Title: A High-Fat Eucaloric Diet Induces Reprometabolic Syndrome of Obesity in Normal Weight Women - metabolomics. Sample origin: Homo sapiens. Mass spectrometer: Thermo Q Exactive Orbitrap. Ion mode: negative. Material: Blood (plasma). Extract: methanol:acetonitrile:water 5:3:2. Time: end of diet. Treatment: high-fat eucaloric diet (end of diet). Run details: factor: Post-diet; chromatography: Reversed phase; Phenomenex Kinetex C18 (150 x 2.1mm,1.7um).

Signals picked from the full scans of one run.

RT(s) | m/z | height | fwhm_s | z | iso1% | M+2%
84 | 270.943 | 4.1e4 | 3 | - | - | -
84 | 182.988 | 3.6e4 | 4 | - | - | -
84 | 164.956 | 2.5e4 | 5 | - | - | -
84 | 244.875 | 2.3e4 | 3 | - | - | -
84 | 272.922 | 2.2e4 | 2 | - | - | -
84 | 310.936 | 2.0e4 | 2 | - | - | -
84 | 186.929 | 1.9e4 | 5 | - | - | -
84 | 118.950 | 1.8e4 | 4 | - | - | -
84 | 400.870 | 1.6e4 | 2 | - | - | -
84 | 322.949 | 1.6e4 | 3 | - | - | -
84 | 206.950 | 1.4e4 | 2 | - | - | -
84 | 177.982 | 1.3e4 | 6 | - | - | -
84 | 368.901 | 1.1e4 | 2 | - | - | -
84 | 178.980 | 1.1e4 | 2 | - | - | -
85 | 168.972 | 6.1e4 | 4 | - | - | -
85 | 144.974 | 4.1e4 | 4 | - | - | -
85 | 224.942 | 3.2e4 | 3 | - | - | -
85 | 124.982 | 2.0e4 | 3 | - | - | -
85 | 268.925 | 1.8e4 | 2 | - | - | -
85 | 248.914 | 1.5e4 | 2 | - | - | -
85 | 190.954 | 3.7e5 | 3 | - | - | -
85 | 230.955 | 1.2e5 | 4 | - | - | -
85 | 256.927 | 1.2e5 | 3 | - | - | -
85 | 150.961 | 6.2e4 | 3 | - | - | -
85 | 206.898 | 5.7e4 | 4 | - | - | -
85 | 252.938 | 5.3e4 | 3 | - | - | -
85 | 296.920 | 4.2e4 | 3 | - | - | -
85 | 208.921 | 3.6e4 | 3 | - | - | -
85 | 308.933 | 3.3e4 | 3 | - | - | -
85 | 230.948 | 2.4e4 | 2 | - | - | -
85 | 338.930 | 2.1e4 | 2 | - | - | -
85 | 246.890 | 1.8e4 | 4 | - | - | -
85 | 202.960 | 1.6e4 | 2 | - | - | -
85 | 290.915 | 1.5e4 | 2 | - | - | -
85 | 142.948 | 1.5e4 | 3 | - | - | -
85 | 186.946 | 1.4e4 | 2 | - | - | -
85 | 185.949 | 1.2e4 | 2 | - | - | -
86 | 324.915 | 9.1e4 | 3 | - | - | -
86 | 272.959 | 5.2e4 | 4 | - | - | -
86 | 104.952 | 4.0e4 | 5 | - | - | -
86 | 330.915 | 2.8e4 | 3 | - | - | -
86 | 364.907 | 2.2e4 | 2 | - | - | -
86 | 276.909 | 2.2e4 | 2 | - | - | -
86 | 406.918 | 1.6e4 | 2 | - | - | -
86 | 258.943 | 2.2e5 | 3 | - | - | -
86 | 398.903 | 2.5e4 | 3 | - | - | -
86 | 278.924 | 2.2e4 | 2 | - | - | -
86 | 220.965 | 3.9e5 | 4 | - | - | -
86 | 356.941 | 2.3e5 | 3 | 1 | 6 | -
86 | 422.913 | 2.3e5 | 3 | 1 | 7 | -
86 | 300.953 | 2.1e5 | 4 | - | - | -
86 | 232.965 | 2.0e5 | 5 | - | - | -
86 | 326.930 | 1.7e5 | 3 | - | - | -
86 | 394.918 | 1.3e5 | 3 | - | - | -
86 | 102.955 | 1.2e5 | 5 | - | - | -
86 | 128.979 | 1.1e5 | 4 | - | - | -
86 | 392.902 | 6.9e4 | 3 | - | - | -
86 | 340.946 | 6.1e4 | 4 | - | - | -
86 | 244.971 | 5.9e4 | 5 | - | - | -
86 | 460.890 | 5.8e4 | 2 | - | - | -
86 | 408.934 | 5.6e4 | 3 | - | - | -
86 | 528.877 | 5.0e4 | 3 | - | - | -
86 | 184.915 | 4.4e4 | 6 | - | - | -
86 | 274.886 | 3.0e4 | 5 | - | - | -
86 | 466.891 | 2.7e4 | 3 | - | - | -
86 | 320.925 | 2.4e4 | 3 | - | - | -
86 | 568.869 | 2.2e4 | 2 | - | - | -
86 | 342.873 | 2.1e4 | 2 | - | - | -
86 | 542.892 | 2.0e4 | 3 | - | - | -
86 | 366.931 | 1.8e4 | 4 | - | - | -
86 | 500.882 | 1.7e4 | 2 | - | - | -
86 | 572.854 | 1.6e4 | 2 | - | - | -
86 | 344.896 | 1.6e4 | 2 | - | - | -
86 | 334.941 | 1.5e4 | 2 | - | - | -
86 | 155.990 | 1.4e4 | 3 | - | - | -
86 | 254.927 | 1.3e4 | 2 | - | - | -
86 | 262.954 | 1.0e4 | 2 | - | - | -
87 | 368.941 | 2.4e5 | 5 | 1 | 8 | -
87 | 370.957 | 2.1e5 | 5 | 1 | 10 | -
87 | 424.929 | 1.1e5 | 3 | - | - | -
87 | 530.893 | 7.2e4 | 3 | - | - | -
87 | 171.002 | 6.4e4 | 4 | - | - | -
87 | 596.865 | 5.3e4 | 3 | - | - | -
87 | 229.019 | 4.9e4 | 2 | - | - | -
87 | 129.975 | 3.2e4 | 5 | - | - | -
87 | 298.943 | 3.1e4 | 5 | - | - | -
87 | 492.917 | 2.7e4 | 3 | - | - | -
87 | 306.919 | 2.1e4 | 2 | - | - | -
87 | 534.877 | 1.9e4 | 2 | - | - | -
87 | 412.918 | 1.4e4 | 3 | - | - | -
87 | 170.943 | 1.4e4 | 3 | - | - | -
87 | 154.995 | 1.3e4 | 5 | - | - | -
87 | 126.038 | 1.3e4 | 38 | - | - | -
87 | 312.959 | 2.6e4 | 6 | - | - | -
87 | 238.932 | 1.9e4 | 4 | - | - | -
88 | 302.969 | 3.9e5 | 5 | 1 | 7 | 5
88 | 234.981 | 2.6e5 | 6 | - | - | -
88 | 384.936 | 2.1e5 | 5 | 1 | 7 | -
88 | 490.900 | 2.0e5 | 3 | 1 | 10 | -
88 | 436.928 | 2.0e5 | 4 | - | - | -
88 | 466.939 | 1.9e5 | 5 | - | - | -
88 | 504.916 | 1.6e5 | 4 | - | - | -
88 | 558.888 | 1.3e5 | 3 | - | - | -
88 | 452.923 | 1.1e5 | 4 | - | - | -
88 | 438.944 | 1.1e5 | 4 | - | - | -
88 | 462.905 | 1.0e5 | 3 | - | - | -
88 | 534.926 | 9.9e4 | 4 | - | - | -
88 | 626.875 | 8.3e4 | 3 | - | - | -
88 | 598.880 | 7.2e4 | 2 | - | - | -
88 | 476.921 | 6.4e4 | 4 | - | - | -
88 | 602.914 | 6.1e4 | 4 | - | - | -
88 | 708.879 | 5.4e4 | 4 | - | - | -
88 | 694.863 | 5.1e4 | 3 | - | - | -
88 | 249.964 | 5.0e4 | 5 | - | - | -
88 | 664.852 | 4.0e4 | 3 | - | - | -
88 | 610.880 | 3.9e4 | 3 | - | - | -
88 | 181.976 | 3.3e4 | 6 | - | - | -
88 | 588.898 | 3.2e4 | 4 | - | - | -
88 | 666.867 | 2.8e4 | 2 | - | - | -
88 | 506.932 | 2.8e4 | 4 | - | - | -
88 | 732.840 | 2.8e4 | 2 | - | - | -
88 | 520.947 | 2.7e4 | 4 | - | - | -
88 | 680.883 | 2.4e4 | 4 | - | - | -
88 | 140.979 | 2.3e4 | 6 | - | - | -
88 | 692.884 | 2.0e4 | 3 | - | - | -
88 | 746.855 | 2.0e4 | 3 | - | - | -
88 | 762.850 | 2.0e4 | 2 | - | - | -
88 | 93.990 | 1.8e4 | 6 | - | - | -
88 | 480.906 | 1.6e4 | 3 | - | - | -
88 | 131.035 | 1.5e4 | 9 | - | - | -
88 | 263.972 | 1.3e4 | 3 | - | - | -
88 | 384.972 | 1.8e5 | 5 | - | - | -
88 | 572.903 | 1.3e5 | 4 | - | - | -
88 | 640.891 | 8.8e4 | 4 | - | - | -
88 | 114.989 | 8.3e4 | 16 | - | - | -
88 | 544.909 | 4.9e4 | 4 | - | - | -
88 | 157.011 | 3.6e4 | 18 | - | - | -
88 | 678.868 | 3.4e4 | 3 | - | - | -
88 | 776.868 | 3.0e4 | 4 | - | - | -
88 | 258.987 | 2.9e4 | 11 | - | - | -
88 | 448.934 | 2.6e4 | 4 | - | - | -
88 | 68.994 | 1.5e4 | 4 | - | - | -
88 | 520.911 | 5.9e4 | 3 | - | - | -
88 | 612.896 | 4.2e4 | 4 | - | - | -
88 | 422.949 | 2.6e4 | 3 | - | - | -
88 | 626.911 | 2.5e4 | 4 | - | - | -
88 | 760.871 | 1.5e4 | 2 | - | - | -
89 | 316.985 | 3.0e5 | 7 | 1 | 7 | -
89 | 616.930 | 7.8e4 | 4 | - | - | -
89 | 314.969 | 7.0e4 | 5 | - | - | -
89 | 804.898 | 3.3e4 | 4 | - | - | -
89 | 490.936 | 2.9e4 | 6 | - | - | -
89 | 558.923 | 2.3e4 | 4 | - | - | -
89 | 380.946 | 1.9e4 | 4 | - | - | -
89 | 814.843 | 1.9e4 | 2 | - | - | -
89 | 670.903 | 1.7e4 | 2 | - | - | -
89 | 166.993 | 3.0e5 | 13 | - | - | -
89 | 382.957 | 1.4e5 | 6 | - | - | -
89 | 518.931 | 1.2e5 | 4 | - | - | -
89 | 450.944 | 1.1e5 | 5 | 1 | 14 | -
89 | 586.919 | 9.9e4 | 3 | - | - | -
89 | 141.010 | 9.6e4 | 3 | - | - | -
89 | 452.960 | 8.9e4 | 4 | - | - | -
89 | 654.907 | 8.4e4 | 4 | - | - | -
89 | 466.975 | 7.0e4 | 6 | - | - | -
89 | 722.894 | 5.7e4 | 4 | - | - | -
89 | 246.981 | 5.1e4 | 8 | - | - | -
89 | 790.882 | 3.9e4 | 3 | - | - | -
89 | 684.918 | 2.4e4 | 4 | - | - | -
89 | 530.937 | 2.2e4 | 3 | - | - | -
89 | 858.869 | 2.2e4 | 2 | - | - | -
89 | 694.897 | 2.1e4 | 3 | - | - | -
89 | 250.965 | 2.1e4 | 6 | - | - | -
89 | 386.930 | 1.4e4 | 3 | - | - | -
89 | 398.951 | 3.0e5 | 7 | 1 | 7 | -
89 | 548.942 | 1.3e5 | 4 | 1 | 20 | -
89 | 600.935 | 9.5e4 | 5 | - | - | -
89 | 396.972 | 9.3e4 | 8 | - | - | -
89 | 668.923 | 6.7e4 | 5 | - | - | -
89 | 112.980 | 6.2e4 | 5 | - | - | -
89 | 112.988 | 5.5e4 | 14 | - | - | -
89 | 736.911 | 4.7e4 | 4 | - | - | -
89 | 199.069 | 4.5e4 | 11 | - | - | -
89 | 413.971 | 4.3e4 | 7 | - | - | -
89 | 112.988 | 3.5e4 | 5 | - | - | -
89 | 328.985 | 2.7e4 | 10 | - | - | -
89 | 534.905 | 2.2e4 | 3 | - | - | -
89 | 158.006 | 2.0e4 | 6 | - | - | -
89 | 318.943 | 1.7e4 | 3 | - | - | -
89 | 113.017 | 1.5e4 | 5 | - | - | -
89 | 153.066 | 1.3e4 | 3 | - | - | -
90 | 480.954 | 2.4e5 | 8 | 1 | 12 | -
90 | 248.997 | 2.2e5 | 13 | 1 | 7 | -
90 | 532.947 | 9.8e4 | 6 | - | - | -
90 | 818.914 | 3.7e4 | 3 | - | - | -
90 | 112.979 | 2.5e4 | 6 | - | - | -
90 | 886.900 | 2.1e4 | 4 | - | - | -
90 | 640.927 | 2.0e4 | 3 | - | - | -
90 | 534.962 | 1.9e4 | 4 | - | - | -
90 | 572.940 | 1.5e4 | 4 | - | - | -
